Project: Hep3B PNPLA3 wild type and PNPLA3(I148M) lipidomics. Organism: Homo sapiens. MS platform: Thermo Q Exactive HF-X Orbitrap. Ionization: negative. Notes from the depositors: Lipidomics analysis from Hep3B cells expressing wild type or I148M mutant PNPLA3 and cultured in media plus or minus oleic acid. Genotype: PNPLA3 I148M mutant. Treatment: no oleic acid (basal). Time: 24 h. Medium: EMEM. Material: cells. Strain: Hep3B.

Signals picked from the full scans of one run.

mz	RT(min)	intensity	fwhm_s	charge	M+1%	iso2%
1124.611	15.76	8.0e4	7	-	-	-
909.689	15.76	7.7e4	16	-	-	-
915.630	15.76	7.1e4	25	1	52	51
1009.624	15.76	6.5e4	12	-	-	-
1259.582	15.76	4.8e4	16	-	-	-
1051.609	15.76	4.2e4	5	-	-	-
1738.338	15.76	4.1e4	10	1	124	-
894.655	15.76	3.7e4	10	-	-	-
987.633	15.78	2.5e5	11	1	49	18
1061.638	15.78	2.4e5	14	1	56	20
677.545	15.78	2.0e5	75	1	48	-
649.514	15.78	1.2e5	73	-	-	-
941.638	15.78	9.0e4	13	1	94	-
1191.594	15.78	7.9e4	14	-	-	-
1197.612	15.78	6.2e4	14	1	71	-
1075.884	15.78	5.6e4	37	-	-	-
829.590	15.78	4.5e4	13	-	-	-
841.626	15.78	4.5e4	11	-	-	-
1040.647	15.78	4.4e4	7	-	-	-
1107.632	15.78	4.3e4	5	-	-	-
777.635	15.79	2.3e5	51	-	-	-
1129.625	15.79	1.4e5	13	-	-	-
1051.826	15.79	7.6e4	5	-	-	-
983.841	15.79	7.5e4	9	1	72	-
702.587	15.79	7.0e4	40	-	-	-
943.712	15.79	6.5e4	18	-	-	-
849.647	15.79	6.2e4	7	-	-	-
850.403	15.79	5.4e4	15	-	-	-
875.671	15.79	5.1e4	16	-	-	-
214.419	15.79	4.4e4	16	-	-	-
239.129	15.79	3.7e4	95	-	-	-
406.185	15.79	3.4e4	13	-	-	-
1123.608	15.81	1.1e5	12	-	-	-
744.598	15.81	5.2e4	17	-	-	-
1010.631	15.81	4.9e4	16	-	-	-
1103.732	15.82	1.2e5	5	1	53	-
841.578	15.82	1.1e5	8	-	-	-
710.650	15.82	9.1e4	13	-	-	-
582.530	15.82	6.3e4	15	-	-	-
854.593	15.82	3.6e4	6	-	-	-
910.695	15.82	3.5e4	7	-	-	-
540.508	15.82	3.4e4	12	-	-	-
1055.620	15.84	1.3e5	14	1	57	-
214.502	15.84	8.8e4	17	-	-	-
870.668	15.84	8.3e4	6	1	68	-
865.042	15.84	5.1e4	12	-	-	-
1120.774	15.85	7.3e4	5	1	105	-
269.212	15.85	5.5e4	15	-	-	-
926.614	15.85	4.5e4	12	-	-	-
462.322	15.85	4.3e4	32	-	-	-
894.620	15.85	3.8e4	7	-	-	-
362.876	15.85	3.6e4	19	-	-	-
214.424	15.85	3.6e4	15	-	-	-
1303.754	15.85	3.5e4	5	-	-	-
294.982	15.85	3.4e4	44	-	-	-
746.571	15.87	2.8e5	8	1	58	11
738.587	15.87	1.7e5	6	1	48	-
1234.764	15.87	1.4e5	8	1	71	35
691.568	15.87	1.4e5	8	1	54	-
1129.747	15.87	1.2e5	7	1	60	41
1477.876	15.87	1.2e5	6	1	73	-
473.282	15.87	1.1e5	32	1	44	-
367.264	15.87	9.4e4	7	-	-	-
670.600	15.87	9.1e4	5	-	-	-
1353.862	15.87	7.8e4	6	1	72	-
1467.854	15.87	6.2e4	5	1	105	-
313.238	15.87	5.0e4	59	-	-	-
914.590	15.87	4.4e4	5	-	-	-
727.600	15.87	3.5e4	74	-	-	-
654.560	15.88	2.5e5	5	1	34	-
618.583	15.88	2.2e5	5	1	50	-
681.579	15.88	2.0e5	6	1	43	-
1189.766	15.88	1.4e5	10	1	68	-
778.564	15.88	1.1e5	12	1	68	-
481.332	15.88	1.0e5	24	1	45	-
236.105	15.88	6.5e4	27	-	-	-
581.138	15.88	3.7e4	18	-	-	-
782.653	15.90	2.5e5	6	1	52	-
818.629	15.90	1.8e5	7	1	53	-
845.647	15.90	8.3e4	4	-	-	-
203.060	15.90	8.1e4	323	-	-	-
964.631	15.90	6.2e4	5	-	-	-
1363.885	15.90	5.4e4	6	-	-	-
333.095	15.90	3.9e4	11	-	-	-
701.507	15.90	3.5e4	21	-	-	-
283.192	15.90	3.4e4	42	-	-	-
1198.805	15.91	2.1e5	5	1	68	30
1290.791	15.93	5.4e4	4	1	110	-
227.092	15.93	5.1e4	36	-	-	-
831.607	15.93	4.3e4	4	-	-	-
854.591	15.93	3.7e4	5	-	-	-
212.999	15.93	3.7e4	17	-	-	-
716.617	15.93	3.6e4	33	-	-	-
1176.797	15.93	3.5e4	4	-	-	-
870.622	15.94	3.0e5	15	1	55	-
294.179	15.94	6.1e4	20	-	-	-
816.612	15.94	5.0e4	21	-	-	-
277.145	15.94	3.4e4	22	-	-	-
888.661	15.97	7.0e4	26	-	-	-
1645.339	15.97	4.7e4	9	1	69	-
900.600	15.97	3.6e4	14	-	-	-
840.574	15.99	2.0e5	10	-	-	-
775.595	15.99	8.1e4	9	-	-	-
908.561	15.99	6.1e4	6	-	-	-
885.694	15.99	4.7e4	13	-	-	-
1233.565	15.99	3.6e4	6	-	-	-
961.619	16.00	1.3e5	15	-	-	-
214.504	16.00	8.1e4	21	-	-	-
773.644	16.00	6.8e4	19	-	-	-
874.634	16.00	6.1e4	5	-	-	-
699.496	16.00	4.5e4	31	-	-	-
868.644	16.02	1.6e5	17	1	61	-
1035.623	16.02	1.3e5	15	1	58	-
832.595	16.02	7.8e4	5	-	-	-
780.592	16.02	6.8e4	11	-	-	-
1644.335	16.02	4.6e4	9	-	-	-
810.529	16.02	4.0e4	26	-	-	-
822.638	16.02	3.5e4	10	-	-	-
801.614	16.02	3.4e4	9	-	-	-
1171.598	16.02	3.4e4	14	-	-	-
791.612	16.02	3.4e4	33	-	-	-
967.635	16.03	3.0e5	17	1	65	20
883.691	16.03	1.6e5	26	-	-	-
1029.606	16.03	8.4e4	14	1	63	-
1103.610	16.03	8.1e4	14	1	66	-
1097.591	16.03	6.5e4	14	1	60	-
945.639	16.03	6.3e4	18	1	63	-
641.593	16.03	5.9e4	6	-	-	-
825.632	16.03	5.8e4	32	-	-	-
708.577	16.05	8.9e4	6	1	44	-
831.567	16.05	6.9e4	10	-	-	-
757.647	16.05	4.8e4	38	-	-	-
783.615	16.05	4.6e4	37	-	-	-
742.575	16.05	4.6e4	13	-	-	-
1165.579	16.05	4.3e4	12	-	-	-
823.630	16.05	4.2e4	10	-	-	-
1618.320	16.05	4.0e4	8	1	132	-
229.144	16.05	3.4e4	4	-	-	-
772.641	16.06	1.9e5	14	-	-	-
778.620	16.06	1.7e5	4	1	57	-
918.623	16.06	1.5e5	11	1	60	-
894.661	16.06	9.7e4	19	1	64	-
640.589	16.06	8.7e4	6	-	-	-
962.621	16.06	6.2e4	16	1	44	-
841.627	16.06	5.4e4	24	1	67	-
954.642	16.06	4.5e4	9	-	-	-
1008.900	16.06	4.4e4	19	-	-	-
983.612	16.06	3.9e4	20	-	-	-
884.693	16.08	1.1e5	27	-	-	-
928.627	16.08	9.8e4	27	-	-	-
821.631	16.08	8.4e4	15	-	-	-
710.630	16.08	7.9e4	4	-	-	-
848.655	16.08	4.6e4	7	-	-	-
1044.856	16.08	4.1e4	28	-	-	-
803.564	16.08	4.0e4	20	-	-	-
917.696	16.08	3.7e4	21	-	-	-
934.577	16.11	5.3e4	24	-	-	-
285.909	16.11	3.7e4	69	-	-	-
835.627	16.12	2.5e5	20	-	-	-
1337.865	16.12	1.9e5	10	1	79	39
695.595	16.12	1.0e5	6	1	41	-
1519.846	16.12	8.9e4	6	1	83	-
761.607	16.12	6.8e4	9	-	-	-
912.593	16.12	6.6e4	11	1	60	-
658.478	16.12	4.9e4	29	-	-	-
1076.888	16.12	4.2e4	12	-	-	-
383.353	16.12	3.9e4	41	-	-	-
1096.856	16.14	1.3e5	71	-	-	-
407.169	16.14	1.0e5	42	-	-	-
760.607	16.14	8.1e4	5	-	-	-
867.593	16.14	7.4e4	24	-	-	-
1373.842	16.14	7.3e4	7	1	71	61
632.600	16.14	6.3e4	5	-	-	-
595.325	16.14	5.3e4	33	-	-	-
929.630	16.14	5.1e4	25	-	-	-
1441.830	16.14	4.1e4	5	-	-	-
1467.830	16.14	4.0e4	5	-	-	-
654.579	16.14	4.0e4	6	-	-	-
300.920	16.14	3.4e4	28	-	-	-
769.571	16.15	1.7e5	53	-	-	-
811.581	16.15	1.1e5	50	-	-	-
216.879	16.15	9.4e4	72	-	-	-
668.576	16.15	7.0e4	6	1	59	49
662.609	16.15	5.2e4	6	-	-	-
1538.351	16.15	4.4e4	5	-	-	-
826.634	16.15	3.5e4	28	-	-	-
890.589	16.17	2.9e5	7	1	44	21
792.588	16.17	1.8e5	6	1	47	14
776.603	16.17	1.5e5	5	1	34	-
778.639	16.17	9.2e4	24	-	-	-
221.878	16.17	7.3e4	47	-	-	-
829.589	16.17	4.6e4	12	-	-	-
1004.725	16.17	4.3e4	10	-	-	-
743.633	16.17	4.0e4	84	-	-	-
818.589	16.17	3.5e4	30	-	-	-
1017.837	16.17	3.5e4	25	-	-	-
369.338	16.17	3.4e4	4	-	-	-
1095.853	16.18	2.2e5	53	-	-	-
922.661	16.18	1.9e5	6	1	58	-
1264.775	16.18	1.8e5	5	1	65	20
